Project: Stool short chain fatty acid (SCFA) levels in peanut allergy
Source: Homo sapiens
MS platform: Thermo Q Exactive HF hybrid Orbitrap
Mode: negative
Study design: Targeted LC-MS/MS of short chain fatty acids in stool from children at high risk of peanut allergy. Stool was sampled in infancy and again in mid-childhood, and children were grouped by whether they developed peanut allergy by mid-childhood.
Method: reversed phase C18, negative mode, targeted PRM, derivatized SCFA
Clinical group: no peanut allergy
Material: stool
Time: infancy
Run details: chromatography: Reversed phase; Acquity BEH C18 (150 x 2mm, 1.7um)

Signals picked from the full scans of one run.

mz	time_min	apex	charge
224.0677	8.22	3.2e4	-
288.1217	8.22	3.2e4	-
283.1315	8.22	3.1e4	-
167.0648	8.22	2.8e4	-
198.0669	8.22	2.5e4	-
346.1273	8.22	2.4e4	-
339.1003	8.22	3.2e4	-
199.8046	8.22	3.2e4	-
294.0985	8.22	3.1e4	-
257.1335	8.22	3.0e4	-
329.0282	8.22	2.6e4	-
240.9108	8.22	2.5e4	-
366.0355	8.22	2.4e4	-
317.0038	8.22	2.2e4	-
208.9339	8.22	2.0e4	-
268.0841	8.23	4.0e4	-
335.1379	8.23	3.9e4	-
206.0760	8.23	3.7e4	-
227.0933	8.23	3.6e4	-
250.0847	8.23	3.5e4	-
307.1064	8.23	3.4e4	-
194.0930	8.23	3.3e4	-
161.0541	8.23	3.2e4	-
305.1006	8.23	3.1e4	-
259.0839	8.23	3.1e4	-
241.0497	8.23	3.0e4	-
290.1262	8.23	2.9e4	-
327.1215	8.23	2.9e4	-
246.0632	8.23	2.6e4	-
238.1096	8.23	2.5e4	-
300.1104	8.23	2.3e4	-
246.8865	8.23	2.2e4	-
306.1112	8.23	4.4e4	-
217.0922	8.23	3.9e4	-
309.1109	8.23	3.7e4	-
322.1061	8.23	3.7e4	-
197.0464	8.23	3.6e4	-
311.1266	8.23	3.4e4	-
173.0655	8.23	2.9e4	-
180.0601	8.23	2.9e4	-
165.0298	8.23	2.8e4	-
236.0941	8.23	2.6e4	-
186.0435	8.23	2.6e4	-
207.9341	8.23	3.0e4	-
294.1031	8.23	2.8e4	-
371.0380	8.23	2.3e4	-
276.9917	8.24	3.4e4	-
174.0247	8.24	3.2e4	-
202.1095	8.24	2.2e4	-
338.1375	8.24	2.2e4	-
308.9982	8.25	2.9e4	-
213.0546	8.25	2.9e4	-
233.0872	8.25	2.4e4	-
288.9367	8.25	2.3e4	-
197.9226	8.25	2.3e4	-
187.9413	8.25	1.7e4	-
209.8334	8.26	3.8e4	-
235.9444	8.26	2.3e4	-
365.8843	8.26	2.3e4	-
176.9596	8.26	2.4e4	-
167.0203	8.26	2.0e4	-
378.9188	8.26	2.4e4	-
291.0074	8.27	2.4e4	-
198.9360	8.27	2.3e4	-
167.0931	8.27	2.1e4	-
320.1368	8.28	2.5e4	-
187.0386	8.28	2.5e4	-
311.1266	8.28	2.3e4	-
365.1484	8.29	1.8e4	-
187.0727	8.30	4.2e4	-
175.0507	8.30	1.8e4	-
293.1159	8.30	2.5e4	-
210.0517	8.30	3.4e4	-
314.1011	8.30	3.0e4	-
268.1053	8.30	2.9e4	-
281.0795	8.30	2.8e4	-
153.0490	8.30	2.6e4	-
245.1043	8.31	3.5e4	-
209.1040	8.31	3.4e4	-
163.0256	8.31	3.3e4	-
294.1212	8.31	3.3e4	-
283.1315	8.31	3.1e4	-
249.1106	8.31	3.1e4	-
266.1049	8.31	3.0e4	-
191.0763	8.31	2.9e4	-
259.0839	8.31	2.8e4	-
236.1152	8.31	2.7e4	-
320.1266	8.31	2.7e4	-
213.0627	8.31	2.6e4	-
252.1102	8.31	4.3e4	-
280.1053	8.31	4.3e4	-
310.1426	8.31	4.0e4	-
275.1265	8.31	4.0e4	-
233.9844	8.31	3.6e4	-
227.0933	8.31	3.5e4	-
242.0793	8.31	3.4e4	-
279.1107	8.31	3.3e4	-
170.0716	8.31	3.3e4	-
158.0563	8.31	3.3e4	-
293.1006	8.31	3.2e4	-
293.1270	8.31	3.2e4	-
305.1271	8.31	3.1e4	-
150.0300	8.31	3.1e4	-
180.9575	8.31	3.0e4	-
245.0681	8.31	3.0e4	-
299.0900	8.31	3.0e4	-
337.1172	8.31	2.9e4	-
178.0503	8.31	2.8e4	-
156.0770	8.31	2.7e4	-
161.0559	8.31	2.7e4	-
180.0520	8.31	2.7e4	-
199.0825	8.31	2.6e4	-
212.9827	8.31	2.5e4	-
167.0355	8.31	2.3e4	-
235.0947	8.32	4.5e4	-
274.1061	8.32	4.4e4	-
307.1064	8.32	3.0e4	-
304.1165	8.32	2.8e4	-
202.1094	8.32	2.6e4	-
284.0903	8.33	4.4e4	-
295.0950	8.33	4.4e4	-
272.0793	8.33	4.3e4	-
254.1160	8.33	3.8e4	-
355.1277	8.33	3.7e4	-
252.0738	8.33	3.6e4	-
224.0577	8.33	3.4e4	-
154.0249	8.33	3.2e4	-
228.0524	8.33	3.1e4	-
264.0741	8.33	2.9e4	-
271.1316	8.33	2.9e4	-
206.0760	8.33	2.9e4	-
371.0379	8.34	2.7e4	-
241.1020	8.34	2.4e4	-
167.0203	8.34	2.9e4	-
207.9341	8.34	2.8e4	-
152.9245	8.34	2.7e4	-
448.2035	8.34	2.5e4	-
276.9917	8.34	2.3e4	-
349.9724	8.35	4.3e4	-
215.8683	8.35	3.7e4	-
332.0270	8.35	3.4e4	-
257.1335	8.35	3.4e4	-
371.9013	8.35	3.2e4	-
351.9694	8.35	2.9e4	-
209.8334	8.35	2.6e4	-
290.0761	8.35	2.6e4	-
198.9359	8.35	2.5e4	-
240.9108	8.35	2.3e4	-
154.9178	8.35	2.2e4	-
294.8704	8.35	2.1e4	-
179.9356	8.35	2.1e4	-
378.9189	8.35	2.0e4	-
237.9301	8.35	2.0e4	-
175.0255	8.36	3.6e4	-
180.0520	8.36	3.5e4	-
268.1056	8.36	3.3e4	-
327.1214	8.36	3.1e4	-
174.0247	8.36	2.6e4	-
213.0545	8.36	3.1e4	-
187.0065	8.36	2.7e4	-
293.1007	8.36	4.0e4	-
241.0498	8.36	3.8e4	-
322.1061	8.36	3.5e4	-
265.1056	8.36	3.3e4	-
199.0986	8.36	2.9e4	-
290.1010	8.36	2.9e4	-
317.1369	8.36	2.9e4	-
225.0549	8.37	3.1e4	-
206.9723	8.38	2.7e4	-
186.0434	8.38	2.0e4	-
187.0986	8.39	3.7e4	-
283.1315	8.39	3.5e4	-
166.0250	8.39	3.3e4	-
233.0872	8.39	3.0e4	-
304.1166	8.39	3.0e4	-
263.1151	8.39	2.8e4	-
281.0795	8.39	2.8e4	-
154.0402	8.39	2.8e4	-
302.1261	8.39	2.5e4	-
187.0386	8.39	2.5e4	-
209.0829	8.39	2.1e4	-
311.1266	8.39	3.4e4	-
182.0928	8.39	2.3e4	-
341.1483	8.40	3.4e4	-
252.0739	8.40	3.3e4	-
228.0524	8.40	3.2e4	-
269.0896	8.40	3.1e4	-
199.0827	8.40	3.1e4	-
284.1155	8.40	3.1e4	-
177.0663	8.40	3.0e4	-
302.1373	8.40	2.6e4	-
333.1222	8.40	2.5e4	-
259.0839	8.40	2.5e4	-
154.9416	8.40	2.2e4	-
293.1271	8.40	2.3e4	-
238.1097	8.41	2.4e4	-
241.0731	8.42	3.5e4	-
156.0308	8.42	3.2e4	-
309.1109	8.42	3.1e4	-
154.0249	8.42	3.0e4	-
266.0796	8.42	3.0e4	-
260.0903	8.42	2.8e4	-
167.0356	8.42	2.6e4	-
229.0922	8.42	2.6e4	-
215.0339	8.42	2.5e4	-
264.0741	8.42	2.4e4	-
150.0300	8.42	2.4e4	-
266.1050	8.42	2.3e4	-
365.1482	8.42	2.3e4	-
354.1325	8.42	2.3e4	-
238.9316	8.42	2.7e4	-
362.8759	8.42	2.6e4	-
280.1318	8.43	2.2e4	-
163.0253	8.43	2.9e4	-
156.0770	8.43	2.5e4	-
281.0795	8.43	2.2e4	-
228.1603	8.44	2.6e4	-
187.0065	8.44	2.4e4	-
155.9906	8.44	1.7e4	-
317.1006	8.45	2.9e4	-
282.1000	8.45	1.8e4	-
191.9457	8.46	2.2e4	-
154.9179	8.47	2.2e4	-
365.8841	8.47	1.9e4	-
232.9317	8.47	2.4e4	-
221.9027	8.47	2.1e4	-
266.0796	8.47	2.0e4	-
265.1210	8.47	1.8e4	-
322.1425	8.47	1.8e4	-
236.9264	8.48	2.0e4	-
178.0504	8.48	2.3e4	-
294.9535	8.48	2.2e4	-
187.9413	8.48	1.9e4	-
240.9109	8.48	1.7e4	-
209.8334	8.48	1.5e4	-
197.9227	8.49	2.2e4	-
199.8045	8.49	2.0e4	-
363.1330	8.49	2.7e4	-
305.1271	8.49	2.6e4	-
199.0986	8.49	2.5e4	-
198.0415	8.49	2.3e4	-
295.1314	8.49	2.0e4	-
322.1167	8.49	2.0e4	-
329.1371	8.49	1.9e4	-
225.7956	8.50	2.5e4	-
208.9340	8.50	1.8e4	-
213.0546	8.51	1.9e4	-
246.8865	8.51	1.8e4	-
227.8942	8.51	2.8e4	-
308.9981	8.52	2.9e4	-
304.9140	8.52	2.1e4	-
288.9368	8.52	2.0e4	-
182.0929	8.52	2.7e4	-
318.1323	8.52	2.5e4	-
265.1058	8.52	2.7e4	-
251.0687	8.52	2.5e4	-
326.1011	8.52	2.5e4	-
254.0686	8.52	2.4e4	-
163.0253	8.52	2.3e4	-
358.1275	8.52	2.2e4	-
197.0757	8.52	2.2e4	-
280.1318	8.52	2.2e4	-
261.0743	8.52	2.1e4	-
150.0300	8.52	2.1e4	-
200.0826	8.52	2.1e4	-
322.1167	8.52	2.0e4	-
215.8682	8.53	2.8e4	-
167.0203	8.53	2.2e4	-
291.0075	8.53	2.2e4	-
237.9303	8.54	1.6e4	-
180.0520	8.57	2.6e4	-
152.9246	8.57	2.5e4	-
215.0339	8.57	2.3e4	-
177.0663	8.58	2.8e4	-
291.0850	8.58	2.4e4	-
300.1104	8.58	2.3e4	-
175.0507	8.58	2.6e4	-
151.0253	8.58	2.5e4	-
282.0999	8.58	2.4e4	-
304.1166	8.59	2.8e4	-
156.0770	8.59	2.3e4	-
265.1209	8.59	2.3e4	-
182.0929	8.59	2.1e4	-
290.1010	8.60	2.3e4	-
346.1049	8.61	4.0e4	-
174.0246	8.62	2.3e4	-
318.1214	8.62	2.3e4	-
302.1373	8.62	2.1e4	-
298.1423	8.62	2.5e4	-
187.0387	8.62	2.1e4	-
216.0776	8.63	3.0e4	-
154.0249	8.63	2.6e4	-
321.1318	8.63	2.5e4	-
279.1213	8.63	2.5e4	-
261.0741	8.63	2.4e4	-
213.0541	8.63	2.2e4	-
305.1370	8.63	2.5e4	-
259.0840	8.64	3.7e4	-
333.1319	8.64	2.9e4	-
185.0577	8.64	2.8e4	-
357.1432	8.64	2.8e4	-
347.1379	8.64	2.6e4	-
213.0629	8.64	2.4e4	-
329.1370	8.64	2.3e4	-
174.0302	8.64	4.2e4	-
336.1219	8.64	4.1e4	-
159.0402	8.64	3.8e4	-
254.0899	8.64	3.8e4	-
320.1268	8.64	3.5e4	-
304.1055	8.64	3.4e4	-
317.1006	8.64	3.3e4	-
172.0720	8.64	3.2e4	-
354.1324	8.64	3.2e4	-
227.0574	8.64	3.0e4	-
199.0833	8.64	2.8e4	-
209.0577	8.64	2.8e4	-
170.0353	8.64	2.7e4	-
308.1003	8.64	2.6e4	-
191.0762	8.64	2.4e4	-
378.1437	8.64	2.4e4	-
327.1214	8.65	3.9e4	-
308.9981	8.67	2.2e4	-
223.7983	8.68	2.6e4	-
186.0437	8.68	2.6e4	-
232.9317	8.68	2.0e4	-
348.1329	8.68	2.5e4	-
229.1093	8.69	3.1e4	-
343.1275	8.69	3.0e4	-
316.9480	8.69	2.8e4	-
358.1274	8.69	2.6e4	-
199.0831	8.69	2.6e4	-
261.0741	8.70	3.0e4	-
260.0903	8.70	2.9e4	-
163.0254	8.70	2.9e4	-
266.0795	8.70	2.7e4	-
300.1105	8.70	2.5e4	-
362.8758	8.70	2.3e4	-
174.0246	8.70	2.2e4	-
178.0504	8.70	2.1e4	-
212.8344	8.71	2.9e4	-
225.0550	8.71	2.8e4	-
363.1329	8.71	2.5e4	-
349.1534	8.71	2.3e4	-
255.1102	8.72	3.6e4	-
310.1425	8.72	3.5e4	-
175.0506	8.72	3.4e4	-
306.1213	8.72	3.4e4	-
210.0517	8.72	3.4e4	-
317.1369	8.72	3.3e4	-
182.0929	8.72	3.2e4	-
154.0250	8.72	2.8e4	-
213.0628	8.72	2.4e4	-
362.1488	8.72	2.2e4	-
156.0770	8.72	2.7e4	-
180.8990	8.73	2.9e4	-
214.8327	8.73	2.7e4	-
254.0899	8.74	2.5e4	-
197.9019	8.74	3.6e4	-
197.8074	8.74	3.3e4	-
238.9315	8.74	2.5e4	-
197.9226	8.74	2.1e4	-
180.9574	8.75	2.1e4	-
266.0795	8.75	3.7e4	-
231.0631	8.75	3.3e4	-
233.0871	8.75	3.1e4	-
153.0490	8.75	3.0e4	-
198.0669	8.75	2.9e4	-
290.1011	8.75	2.6e4	-
163.0983	8.75	2.6e4	-
174.0247	8.75	2.6e4	-
221.8003	8.76	3.5e4	-
232.9317	8.76	2.4e4	-
371.9012	8.76	1.8e4	-
150.0300	8.77	3.1e4	-
293.1008	8.77	3.1e4	-
305.1370	8.77	3.0e4	-
251.0687	8.77	3.0e4	-
358.1274	8.77	2.9e4	-
341.1482	8.77	2.8e4	-
282.0998	8.77	3.1e4	-
326.1011	8.77	3.0e4	-
311.1013	8.77	3.0e4	-
362.1487	8.77	2.8e4	-
279.1213	8.77	2.5e4	-
238.1097	8.77	2.4e4	-
362.8758	8.78	2.3e4	-
221.0789	8.79	3.5e4	-
269.0896	8.79	3.3e4	-
281.0896	8.79	2.5e4	-
304.1166	8.80	3.5e4	-
222.0519	8.80	3.3e4	-
281.0796	8.80	3.2e4	-
259.1314	8.80	2.7e4	-
170.0353	8.80	2.7e4	-
168.0560	8.80	2.3e4	-
227.0574	8.81	3.5e4	-
156.0308	8.81	3.4e4	-
290.1163	8.81	3.3e4	-
229.1093	8.81	2.5e4	-
154.9415	8.81	2.0e4	-
